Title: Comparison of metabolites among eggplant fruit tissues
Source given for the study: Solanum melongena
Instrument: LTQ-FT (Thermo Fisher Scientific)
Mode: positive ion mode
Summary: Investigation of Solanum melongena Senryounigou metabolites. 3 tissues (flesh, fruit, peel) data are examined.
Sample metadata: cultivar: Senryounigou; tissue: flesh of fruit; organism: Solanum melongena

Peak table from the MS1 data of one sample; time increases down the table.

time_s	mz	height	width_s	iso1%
1375	570.341	1.7e3	9	-
1375	609.243	1.4e3	65	-
1377	810.852	7.5e2	13	-
1377	377.044	5.9e2	10	-
1379	1102.785	1.3e3	15	-
1379	1140.618	9.1e2	13	-
1379	811.375	7.6e2	15	-
1382	810.326	1.1e3	13	-
1382	236.186	6.6e2	13	-
1385	1118.775	2.6e3	65	-
1385	376.018	2.0e3	11	-
1385	609.268	1.9e3	17	-
1387	377.041	1.7e3	17	-
1387	235.173	1.6e3	52	-
1392	477.279	2.7e3	6	-
1392	539.617	1.9e3	35	-
1392	304.637	1.7e3	27	-
1392	405.197	1.7e3	14	-
1393	955.234	2.9e3	10	-
1393	381.036	2.3e3	66	-
1393	249.206	1.9e3	20	-
1393	1141.660	1.6e3	15	-
1395	198.185	1.4e3	51	-
1397	379.041	1.4e3	21	-
1397	1102.582	1.2e3	15	-
1400	1125.682	1.1e3	31	-
1402	236.184	2.0e3	61	-
1402	611.287	1.5e3	34	-
1402	1139.700	9.6e2	15	-
1405	1152.635	2.5e3	14	-
1405	558.795	1.6e3	16	-
1408	1117.713	2.3e3	14	-
1408	376.032	1.5e3	40	-
1408	1103.587	8.4e2	19	-
1413	1123.705	1.6e3	47	84
1413	810.896	1.4e3	78	-
1413	224.186	1.3e3	34	-
1416	626.280	1.3e3	19	-
1418	378.016	2.1e3	69	-
1418	198.185	1.1e3	37	-
1421	378.050	9.3e2	37	-
1424	376.019	2.0e3	56	-
1426	377.041	1.4e3	61	-
1426	586.335	1.1e3	29	-
1426	1104.709	1.0e3	24	-
1426	1123.590	1.0e3	29	-
1426	811.873	8.8e2	27	-
1426	266.226	7.1e2	22	-
1426	625.248	5.3e2	14	-
1432	810.440	2.5e3	737	-
1432	1494.448	1.2e3	27	-
1432	1140.618	9.1e2	19	-
1432	1140.712	8.4e2	30	-
1432	1139.743	7.9e2	45	-
1432	1045.486	7.9e2	21	-
1432	540.931	6.4e2	16	-
1434	810.393	1.4e3	96	-
1434	810.483	8.3e2	77	-
1434	266.236	7.5e2	45	-
1437	235.162	5.7e2	21	-
1440	1147.761	9.9e2	19	-
1440	377.033	9.2e2	29	-
1440	382.030	8.4e2	37	-
1440	380.017	5.0e2	29	-
1440	379.032	4.6e2	27	-
1443	565.229	2.7e3	13	-
1445	391.271	7.0e2	29	-
1448	541.281	2.1e3	24	-
1448	610.233	9.7e2	129	-
1450	470.358	1.1e3	42	-
1450	1125.691	1.0e3	23	-
1450	1119.638	1.0e3	23	-
1450	189.015	7.2e2	26	-
1453	610.311	7.8e2	69	-
1453	377.030	6.3e2	34	-
1456	1119.694	1.9e3	18	56
1456	188.017	1.2e3	37	-
1456	1101.823	1.0e3	173	-
1456	391.275	7.8e2	53	-
1458	1118.773	2.8e3	24	-
1458	266.233	2.2e3	58	-
1458	811.397	7.7e2	26	-
1461	376.019	2.0e3	37	-
1461	324.207	1.0e3	64	-
1461	609.320	8.9e2	31	-
1463	405.197	1.3e3	40	-
1466	469.358	1.4e3	19	-
1466	378.050	9.6e2	114	-
1466	1124.732	8.1e2	16	-
1469	561.354	2.6e3	11	-
1469	810.461	2.0e3	327	-
1469	1104.712	1.2e3	116	-
1469	610.247	7.9e2	71	-
1471	308.001	9.1e2	19	-
1471	625.250	6.6e2	42	-
1471	1123.591	6.4e2	22	-
1474	1119.640	1.1e3	32	-
1474	382.029	1.0e3	22	-
1474	1118.551	8.8e2	24	97
1477	1030.394	1.6e3	24	-
1477	1119.879	6.1e2	32	-
1480	405.203	7.8e2	50	-
1482	378.016	1.7e3	24	-
1482	266.226	5.9e2	32	-
1485	1118.597	8.0e2	27	86
1485	375.985	6.7e2	19	-
1485	380.047	6.4e2	37	-
1490	379.031	6.4e2	29	-
1493	266.232	2.0e3	90	-
1493	1101.577	1.5e3	40	-
1493	1015.310	1.1e3	13	-
1493	810.988	7.1e2	24	-
1493	469.336	6.0e2	26	-
1493	610.271	6.0e2	21	-
1495	1017.394	1.5e3	21	-
1495	376.058	6.7e2	21	-
1495	266.238	5.4e2	16	-
1498	376.019	1.8e3	18	-
1498	609.229	1.8e3	527	-
1498	405.448	1.0e3	60	-
1498	382.029	9.3e2	21	-
1498	1119.556	7.4e2	58	-
1498	609.335	5.1e2	23	-
1501	224.187	1.4e3	48	-
1501	267.236	9.8e2	68	-
1501	1120.780	8.3e2	40	-
1506	1030.393	8.4e2	16	-
1509	626.281	1.0e3	36	-
1509	378.009	8.2e2	90	-
1509	117.589	6.8e2	108	-
1511	376.032	1.8e3	163	-
1511	1017.395	1.1e3	37	-
1514	540.612	2.9e3	66	-
1514	376.019	2.3e3	26	-
1514	376.053	9.6e2	167	-
1514	235.169	7.0e2	34	-
1514	810.309	5.0e2	15	-
1519	249.206	2.2e3	60	-
1519	1119.777	1.5e3	18	-
1519	1102.538	9.8e2	165	-
1519	810.484	9.8e2	48	-
1519	304.643	8.6e2	21	-
1519	811.465	5.9e2	39	-
1521	810.393	1.7e3	50	-
1521	1034.430	8.1e2	18	-
1521	810.291	6.9e2	18	-
1524	611.288	1.5e3	82	-
1524	780.445	1.2e3	18	-
1524	1015.280	6.5e2	42	-
1524	1140.617	6.3e2	18	-
1524	1119.601	5.8e2	26	-
1527	378.016	2.0e3	34	-
1527	1015.313	1.1e3	48	-
1527	1139.742	9.1e2	48	-
1529	1118.813	2.5e3	505	-
1529	1015.427	9.1e2	53	-
1529	550.829	8.9e2	21	-
1529	188.018	7.1e2	21	-
1532	1146.757	2.0e3	80	-
1532	573.354	1.7e3	21	-
1532	810.984	9.4e2	29	-
1532	405.203	8.1e2	40	-
1532	249.201	6.5e2	59	-
1535	1119.695	2.3e3	55	-
1535	1118.849	1.1e3	21	-
1537	378.016	2.0e3	13	-
1537	376.019	1.9e3	13	-
1537	608.775	8.6e2	10	-
1537	1120.819	4.9e2	19	-
1540	1031.376	1.5e3	11	-
1540	382.030	8.7e2	46	-
1543	198.185	1.5e3	67	-
1543	1119.644	1.1e3	66	-
1545	378.056	6.1e2	24	-
1545	469.364	5.0e2	27	-
1548	778.428	2.3e3	43	-
1548	811.375	1.2e3	79	-
1548	1101.535	1.1e3	291	-
1548	1118.597	9.6e2	56	-
1548	377.047	4.2e2	24	-
1551	1123.703	2.1e3	46	-
1551	376.019	1.9e3	30	-
1551	626.280	1.0e3	22	-
1551	236.180	7.5e2	30	-
1551	377.033	5.4e2	19	-
1553	609.320	8.1e2	61	-
1553	551.833	4.4e2	16	-
1556	540.617	1.4e3	16	-
1556	610.310	8.3e2	80	-
1556	391.273	7.2e2	16	-
1556	379.044	5.2e2	27	-
1562	1139.614	1.0e3	112	-
1562	1124.601	9.0e2	41	-
1562	1118.853	7.3e2	22	-
1562	376.058	6.2e2	38	-
1564	380.023	1.3e3	72	-
1564	811.465	8.5e2	33	-
1564	188.018	7.8e2	30	-
1564	379.031	7.6e2	111	-
1564	376.012	5.1e2	16	-
1567	294.264	1.0e3	27	-
1567	610.234	5.9e2	16	-
1570	1015.455	6.3e2	14	-
1572	470.358	1.3e3	124	-
1572	1033.414	1.2e3	19	-
1572	575.348	1.1e3	38	-
1575	236.185	1.5e3	13	-
1575	324.207	1.1e3	16	-
1575	224.186	1.0e3	84	-
1575	551.331	7.5e2	27	-
1575	469.339	6.6e2	30	-
1578	1139.701	7.8e2	52	-
1578	810.482	6.4e2	27	-
1581	1121.733	1.1e3	41	-
1583	376.019	2.1e3	11	-
1583	559.338	2.0e3	16	-
1583	391.274	7.8e2	21	-
1583	811.352	7.6e2	32	-
1583	540.625	6.2e2	21	124
1586	1118.552	1.2e3	108	-
1586	391.291	1.0e3	24	-
1586	1123.734	8.9e2	36	-
1586	1132.704	8.1e2	35	-
1586	1120.787	7.2e2	34	-
1589	559.353	1.1e3	161	-
1589	405.203	9.9e2	27	-
1589	1118.854	9.3e2	55	-
1589	811.466	6.4e2	18	-
1589	266.238	4.9e2	13	-
1591	1017.397	2.9e3	18	-
1591	1034.425	2.4e3	24	-
1591	610.310	6.8e2	23	-
1594	811.876	4.9e2	18	-
1596	378.016	2.2e3	63	-
1596	780.443	1.9e3	17	-
1596	377.041	1.8e3	34	-
1596	609.319	6.4e2	26	-
1596	811.329	6.2e2	32	-
1599	1140.707	1.1e3	25	-
1599	810.985	6.1e2	73	-
1601	249.206	1.8e3	73	-
1601	304.634	1.7e3	140	-
1601	1119.777	1.6e3	18	-
1601	1118.599	1.1e3	151	-
1601	794.413	9.9e2	52	-
1601	266.228	9.0e2	41	-
1601	379.045	8.6e2	20	-
1603	304.641	1.5e3	503	-
1603	797.479	1.3e3	10	-
1606	1101.578	1.3e3	242	-
1606	377.043	1.3e3	48	-
1606	904.413	1.1e3	23	-
1606	1139.613	7.7e2	44	-
1609	378.041	2.7e3	58	-
1609	1119.861	9.1e2	28	-
1609	469.361	7.4e2	39	-
1609	380.046	6.1e2	28	-
1611	645.293	2.0e3	18	50
1611	380.038	1.8e3	263	-
1611	795.463	1.4e3	60	-
1611	663.310	1.3e3	23	-
1611	1102.538	9.3e2	55	-
1614	378.016	1.9e3	13	-
1614	680.297	6.3e2	13	-
1617	379.038	2.9e3	65	-
1617	198.185	1.5e3	23	-
1617	626.280	1.1e3	13	-
1617	1124.601	6.0e2	16	-
1619	794.460	2.8e3	28	-
1619	391.290	1.3e3	55	-
1619	1103.754	8.9e2	114	-
1619	1120.818	7.4e2	36	-
1622	609.267	2.2e3	77	-
1622	611.287	1.3e3	84	-
1622	810.290	6.1e2	18	-
1625	524.263	1.6e3	11	-
1625	188.016	9.0e2	24	-
1625	378.008	7.3e2	19	-
1627	376.032	1.7e3	83	-
1627	1119.642	1.3e3	94	-
1627	810.482	8.7e2	45	-
1627	405.209	5.7e2	29	-
1630	380.042	1.2e3	178	-
1630	188.017	1.1e3	145	-
1630	1123.776	1.1e3	177	-
1630	267.236	9.5e2	79	-
1630	811.464	8.0e2	24	-
1633	1119.818	1.6e3	263	-
1633	810.828	1.4e3	222	-
1633	382.029	1.1e3	53	-
1633	610.247	1.0e3	129	-
1635	1147.762	1.7e3	65	-
1635	304.638	1.3e3	337	-
1635	811.376	1.2e3	257	-
1635	608.274	9.8e2	19	-
1635	625.261	7.0e2	37	-
1635	1140.580	4.8e2	27	-
1638	378.016	2.0e3	21	-
1638	1121.730	1.2e3	26	-
1638	377.033	8.1e2	13	-
1638	376.009	7.4e2	27	-
1638	796.431	6.7e2	50	-
1638	540.634	5.6e2	24	-
1638	224.186	5.5e2	13	-
1640	391.284	2.7e3	430	-
1640	561.354	1.9e3	22	-
1640	663.312	1.3e3	50	-
1640	1125.707	9.6e2	16	-
1640	304.647	6.1e2	27	-
1640	541.290	5.5e2	13	-
1643	626.280	1.2e3	16	-
1643	1029.396	9.5e2	11	-
1643	552.357	7.2e2	26	-
1643	1120.823	5.7e2	22	-
1643	680.346	5.3e2	24	-
1646	376.019	1.9e3	31	-
1646	1104.706	1.1e3	87	-
1646	266.227	9.8e2	53	-
1646	188.018	7.7e2	21	-
1646	1101.862	6.7e2	16	-
1646	379.030	6.4e2	27	-
1646	235.170	6.3e2	45	-
1648	378.016	2.3e3	23	-
1648	609.320	1.1e3	93	-
1648	1139.616	1.0e3	21	74
1648	1139.562	8.4e2	26	-
1648	1104.723	8.0e2	21	-
1648	1119.859	6.7e2	19	-
1648	189.015	5.5e2	29	-
1651	266.234	1.6e3	18	-
1651	198.185	1.1e3	42	-
1654	552.330	2.6e3	11	-
1654	1102.749	1.6e3	342	-
1654	188.014	6.5e2	26	-
1657	1102.579	1.1e3	26	-
1659	379.039	2.8e3	26	-
1659	625.291	6.4e2	47	-
1661	566.310	2.1e3	12	-
1664	665.302	1.1e3	26	-
1666	611.288	1.6e3	59	-
1666	376.058	6.1e2	53	-
1669	1101.784	2.1e3	272	-
1669	810.394	1.8e3	23	-
1669	667.324	1.5e3	11	-
1669	559.342	1.1e3	23	-
1669	682.312	1.1e3	21	-
1669	380.047	9.0e2	18	-
1669	682.363	8.8e2	46	-
1672	665.287	2.0e3	16	45
1672	666.338	1.3e3	23	-
1672	647.324	1.0e3	19	-
1672	666.352	6.4e2	24	-
1674	376.019	1.9e3	11	-
1677	810.962	1.7e3	308	-
1677	1031.415	1.1e3	19	-
1677	1139.743	9.7e2	113	-
1677	382.029	9.5e2	52	-
1677	324.207	9.1e2	46	-
1677	391.275	9.0e2	11	-
1677	1124.599	7.3e2	38	-
1677	811.392	6.5e2	51	-
1680	1494.455	1.4e3	54	-
1683	249.206	2.0e3	94	-
1683	1124.708	1.4e3	58	-
1683	236.180	6.4e2	27	-
1685	308.001	8.7e2	22	-
1685	551.835	5.0e2	27	-
1688	379.039	2.7e3	33	-
1688	376.019	2.2e3	16	-
1688	1119.642	1.3e3	258	-
1688	378.050	1.0e3	157	-
1688	811.463	9.1e2	36	-
1688	610.324	7.8e2	24	-
1688	379.030	6.3e2	38	-
1691	610.299	1.3e3	85	-
1691	198.185	1.2e3	42	-
1691	1120.824	8.9e2	27	-
1691	379.044	7.1e2	62	-
1693	1123.730	1.1e3	30	-
1693	1124.559	7.3e2	22	-
1693	266.224	5.6e2	33	-
1693	378.056	4.3e2	22	-
1696	1139.699	9.1e2	67	-
1696	810.483	8.5e2	33	-
1696	1139.571	8.4e2	16	-
1696	469.339	7.3e2	52	-
1699	378.016	2.0e3	33	-
1699	1140.621	7.1e2	22	-
1702	1123.704	2.9e3	104	-
1702	690.369	1.5e3	16	-
1702	683.348	1.1e3	14	-
1702	666.307	9.0e2	19	-
1702	811.353	8.2e2	53	-
1702	469.362	5.7e2	44	-
1704	637.323	2.5e3	25	-
1704	724.377	1.9e3	14	-
1707	405.448	7.9e2	73	-
1707	266.226	6.0e2	112	-
1707	249.201	5.9e2	36	-
1710	266.232	2.5e3	19	-
